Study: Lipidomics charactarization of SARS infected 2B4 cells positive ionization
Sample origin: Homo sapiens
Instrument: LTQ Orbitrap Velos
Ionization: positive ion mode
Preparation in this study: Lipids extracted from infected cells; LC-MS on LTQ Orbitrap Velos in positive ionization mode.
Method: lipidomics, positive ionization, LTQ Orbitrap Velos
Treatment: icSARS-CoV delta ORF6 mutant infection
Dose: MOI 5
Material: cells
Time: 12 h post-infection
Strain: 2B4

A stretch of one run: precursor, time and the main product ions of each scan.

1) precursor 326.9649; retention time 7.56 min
```
133.096 56
175.038 50
177.070 51
211.187 47
212.220 63
232.998 50
239.118 48
251.014 742
253.167 88
255.099 71
256.134 184
257.110 52
267.236 60
269.134 113
271.117 47
281.137 256
283.133 42
291.164 69
297.077 85
308.135 150
309.130 999
310.102 90
318.291 185
```

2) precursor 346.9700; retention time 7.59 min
```
108.039 66
210.237 58
221.225 43
230.203 71
231.202 69
253.051 44
265.197 52
273.078 67
287.165 52
291.109 54
298.212 110
299.186 142
301.180 83
303.193 58
311.236 82
315.154 57
319.218 106
328.222 194
329.115 999
330.142 112
337.794 52
```

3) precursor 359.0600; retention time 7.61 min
```
91.122 56
126.988 62
213.145 50
221.181 76
223.998 120
231.068 46
237.997 244
249.167 94
251.077 208
267.047 116
269.062 90
270.112 75
270.964 177
276.995 999
285.148 74
287.095 51
299.175 67
313.303 69
315.226 57
323.214 71
327.054 56
329.030 66
341.105 951
342.243 170
342.991 53
349.954 46
```

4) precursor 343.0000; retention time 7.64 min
```
239.257 74
240.199 252
243.135 86
248.997 68
253.154 60
269.104 49
273.299 42
281.165 384
282.150 252
283.216 65
287.093 42
296.159 41
297.114 123
307.209 80
313.007 389
324.196 377
325.174 999
326.081 166
326.954 693
```

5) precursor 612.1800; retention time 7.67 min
```
221.240 54
283.005 65
355.020 559
356.122 299
357.047 999
371.146 45
373.127 80
498.136 110
499.152 53
568.155 47
571.086 77
576.559 69
577.334 159
579.144 99
594.189 595
595.179 480
596.045 147
601.007 132
603.337 74
```

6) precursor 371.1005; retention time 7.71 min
```
91.057 149
266.997 48
268.978 69
285.009 999
355.069 406
```

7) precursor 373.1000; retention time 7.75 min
```
91.058 158
187.097 50
268.993 43
270.974 42
285.009 304
286.011 150
287.007 999
357.067 553
```

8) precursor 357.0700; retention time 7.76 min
```
135.129 51
266.995 292
267.981 333
268.976 999
270.994 60
286.174 44
286.991 188
339.155 311
340.175 70
341.042 93
```

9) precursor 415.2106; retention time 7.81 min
```
119.047 999
126.963 64
133.019 45
277.065 74
295.092 258
397.149 144
```

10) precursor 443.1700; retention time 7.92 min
```
119.043 539
132.999 143
158.928 148
162.963 141
279.063 135
291.039 247
293.041 166
309.053 999
383.178 79
397.180 42
401.998 90
413.185 249
425.174 746
426.202 88
```

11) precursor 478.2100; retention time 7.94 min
```
251.227 51
279.071 69
293.106 149
309.168 52
337.344 41
364.285 45
383.917 96
401.285 88
418.279 94
425.156 64
432.272 57
433.250 53
434.224 53
436.819 834
437.964 54
443.169 328
447.152 122
448.263 154
454.847 177
456.087 69
460.087 999
461.174 800
461.940 202
469.063 117
470.031 41
```

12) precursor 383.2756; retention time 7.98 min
```
165.028 285
209.026 261
247.105 109
269.123 999
313.129 483
337.177 52
365.130 54
```

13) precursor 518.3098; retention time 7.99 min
```
112.902 99
114.877 87
119.086 349
133.064 140
135.080 125
146.173 118
210.020 94
215.097 129
233.150 173
263.230 114
294.155 95
301.314 116
315.107 948
316.915 98
339.100 121
435.210 104
442.182 184
443.275 122
459.256 109
463.087 111
473.068 107
490.100 220
501.072 999
```

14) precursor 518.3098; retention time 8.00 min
```
377.262 100
418.414 80
424.159 83
431.209 215
441.290 84
442.199 734
455.168 192
457.693 115
459.144 138
460.084 81
461.269 109
462.378 151
472.316 183
474.321 117
475.331 92
476.825 551
477.867 559
482.262 85
483.299 397
486.267 83
488.360 237
490.239 133
495.987 78
499.607 171
500.275 839
501.174 999
507.281 218
509.613 245
```

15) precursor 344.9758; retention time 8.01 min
```
95.085 43
106.086 84
108.044 59
109.101 43
155.070 158
173.080 151
174.897 58
183.101 50
185.117 108
225.113 73
268.977 99
269.976 75
270.278 124
285.009 57
286.009 80
288.289 999
289.293 189
308.063 84
309.061 110
313.222 41
317.096 98
326.072 324
327.073 485
327.161 49
327.984 45
330.104 43
```

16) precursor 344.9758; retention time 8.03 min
```
241.084 116
285.104 70
288.246 81
289.255 41
299.143 69
309.208 42
326.121 107
327.133 999
328.112 184
329.008 98
```

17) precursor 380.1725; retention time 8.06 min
```
107.966 185
149.016 58
154.992 51
160.962 64
171.971 69
180.980 249
198.991 187
200.027 62
200.892 74
212.082 61
212.264 68
242.955 102
258.069 63
265.177 301
276.122 70
286.069 133
299.017 999
306.692 64
309.203 370
331.158 62
```

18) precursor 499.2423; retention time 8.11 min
```
191.112 76
291.068 57
385.159 86
404.950 59
413.116 61
416.962 86
425.261 45
431.176 776
439.166 92
442.386 66
443.245 200
453.301 91
455.237 81
456.267 48
457.951 136
463.222 94
464.179 74
469.298 107
471.232 43
476.898 42
477.909 57
481.136 999
482.123 409
483.003 74
```

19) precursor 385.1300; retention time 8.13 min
```
165.088 999
166.080 77
166.092 448
202.962 54
209.114 128
210.119 98
220.972 120
247.166 44
248.170 82
263.045 55
269.172 237
270.175 370
314.201 44
338.237 44
```

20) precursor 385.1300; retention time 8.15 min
```
220.931 118
269.137 72
270.133 138
303.014 999
314.169 79
367.200 61
```

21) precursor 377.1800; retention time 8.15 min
```
91.054 68
117.010 74
133.065 98
147.020 77
151.072 42
165.031 44
221.151 65
233.151 84
235.166 487
249.146 64
251.161 48
261.145 107
263.161 895
279.192 534
288.140 43
289.134 132
303.230 86
307.187 999
321.028 154
321.239 42
331.223 97
339.250 187
359.124 69
359.216 42
```

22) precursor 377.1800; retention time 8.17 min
```
263.112 125
307.152 299
331.164 66
339.273 43
359.180 179
360.136 999
361.069 45
```

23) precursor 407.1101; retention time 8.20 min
```
259.137 43
273.120 46
293.117 46
325.021 999
337.212 55
347.188 53
351.255 66
361.184 61
363.183 45
371.234 77
379.191 54
389.168 607
390.065 103
398.247 97
```

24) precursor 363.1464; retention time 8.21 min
```
121.028 52
139.073 53
149.023 42
151.072 137
191.106 49
213.053 50
221.151 50
233.151 145
249.146 48
251.047 999
269.081 77
281.170 68
293.085 70
293.172 140
307.109 746
317.114 44
317.209 86
326.965 63
344.976 555
345.111 45
345.143 71
```

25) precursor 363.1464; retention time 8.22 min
```
99.082 54
148.986 43
195.100 52
247.090 196
251.056 44
281.098 53
293.104 159
307.091 885
317.193 127
319.197 55
327.003 293
328.963 70
331.185 53
333.019 40
335.123 79
345.101 999
346.213 129
```

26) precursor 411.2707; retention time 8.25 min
```
133.008 80
196.200 42
210.168 89
215.061 63
243.152 48
261.164 92
265.165 202
267.144 93
271.131 104
297.093 93
307.237 102
311.183 84
317.074 52
329.121 47
337.162 45
341.182 44
351.218 90
355.166 125
365.198 469
367.287 99
369.180 96
375.263 102
376.232 50
381.317 77
383.214 89
393.211 999
394.169 254
402.140 45
```

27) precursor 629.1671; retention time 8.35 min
```
393.077 344
449.135 120
493.115 50
573.099 999
574.079 45
```

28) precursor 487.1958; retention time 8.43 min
```
119.034 999
251.133 52
279.220 43
303.316 82
353.029 46
367.251 64
371.239 56
381.384 45
415.228 44
417.279 77
425.287 47
427.168 80
441.221 145
443.212 101
446.187 51
451.150 103
452.268 40
457.354 106
469.246 760
470.210 237
```

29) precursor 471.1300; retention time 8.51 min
```
119.066 89
221.153 103
251.135 68
265.283 51
321.113 51
333.136 64
356.192 54
357.145 144
371.188 207
381.225 168
382.310 47
385.018 81
389.255 48
401.268 188
409.309 58
411.294 247
412.952 63
415.136 124
425.200 63
427.218 83
435.348 103
436.231 96
441.187 525
443.270 95
452.070 48
453.196 999
454.219 423
462.147 72
```

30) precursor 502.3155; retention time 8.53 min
```
119.014 45
361.224 215
408.074 47
415.321 74
426.234 90
429.169 216
442.405 58
456.206 103
458.273 83
460.980 59
467.276 126
472.234 248
484.181 508
485.226 999
493.564 132
```
